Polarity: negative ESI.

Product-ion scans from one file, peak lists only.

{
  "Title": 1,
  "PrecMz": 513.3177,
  "mz": [125.0321,255.2382,165.0543,311.1570,513.3197,59.0108,61.9887,255.0723,255.0970,302.9215,325.1729,327.1797,339.1953,417.1957],
  "intensity": [999,560,200,101,101,51,51,51,51,51,51,51,51,51]
}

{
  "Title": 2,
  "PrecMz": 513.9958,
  "mz": [193.9761,246.9819,248.9791,195.9763,140.9725,142.9752,301.9804,61.9844,87.9656,89.9625,178.9496,229.9532,231.9531,303.9854],
  "intensity": [999,681,628,533,438,90,90,45,45,45,45,45,45,45]
}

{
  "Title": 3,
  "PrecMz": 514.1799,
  "mz": [89.0203,148.0578,161.0475,61.9834,171.0440,172.9521,309.1273,400.0403,478.0062],
  "intensity": [999,95,95,47,47,47,47,47,47]
}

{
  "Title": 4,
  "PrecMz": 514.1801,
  "mz": [89.0203,161.0403,61.9845,309.1248,112.9864,168.0661,190.0165,220.0150,282.9517,300.9627,308.1439,477.8589,478.0061],
  "intensity": [999,132,66,66,33,33,33,33,33,33,33,33,33]
}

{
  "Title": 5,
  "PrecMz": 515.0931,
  "mz": [321.0454,78.9520,195.0053,176.9937,159.0097,193.0276,236.9845,343.0338,434.8079,479.0149],
  "intensity": [999,139,139,111,56,56,28,28,28,28]
}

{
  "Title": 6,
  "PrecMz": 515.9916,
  "mz": [193.9804,195.9767,248.9797,246.9846,197.9754,142.9705,250.9716,140.9762,301.9859,178.9500,354.9914,144.9687,169.0023,176.9492,229.9579,231.9451,299.9803],
  "intensity": [999,895,671,402,383,321,289,230,175,117,117,58,58,58,58,58,58]
}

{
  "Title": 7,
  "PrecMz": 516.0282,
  "mz": [204.0259,311.1656,160.0394,226.0112,289.0040,190.0300,205.0271,325.1793,454.0265],
  "intensity": [999,790,464,353,235,118,118,118,118]
}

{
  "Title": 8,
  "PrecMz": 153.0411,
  "mz": [59.0110,108.0193,41.9947,109.0278,61.0152,76.9664,91.0156,93.0304,45.9895,81.0351,94.9769,41.0014,53.0368,60.0133,64.9993,65.0367,76.0020,83.0237,109.9380,110.0233],
  "intensity": [999,513,506,493,112,99,79,79,59,59,59,39,39,39,39,39,39,39,39,39]
}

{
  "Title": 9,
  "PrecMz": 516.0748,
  "mz": [204.0285,226.0055,325.1777,311.1665,160.0399,205.0338,267.0814,59.0101,141.0115,289.0001,310.9982,340.0405,384.0272,431.0410],
  "intensity": [999,454,363,272,182,182,182,91,91,91,91,91,91,91]
}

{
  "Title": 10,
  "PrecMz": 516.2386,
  "mz": [125.0322,165.0563,166.0582,126.0383,214.1685,146.9600,166.0673,180.1771,258.1518],
  "intensity": [999,344,258,171,171,87,87,87,87]
}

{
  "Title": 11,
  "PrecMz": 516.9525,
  "mz": [352.9453,270.9326,352.9558],
  "intensity": [999,663,336]
}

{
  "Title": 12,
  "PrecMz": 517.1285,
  "mz": [184.9829,236.0717,296.1500,227.0730,234.0325,259.9178,259.9313,295.1417,364.0725],
  "intensity": [999,999,999,500,500,500,500,500,500]
}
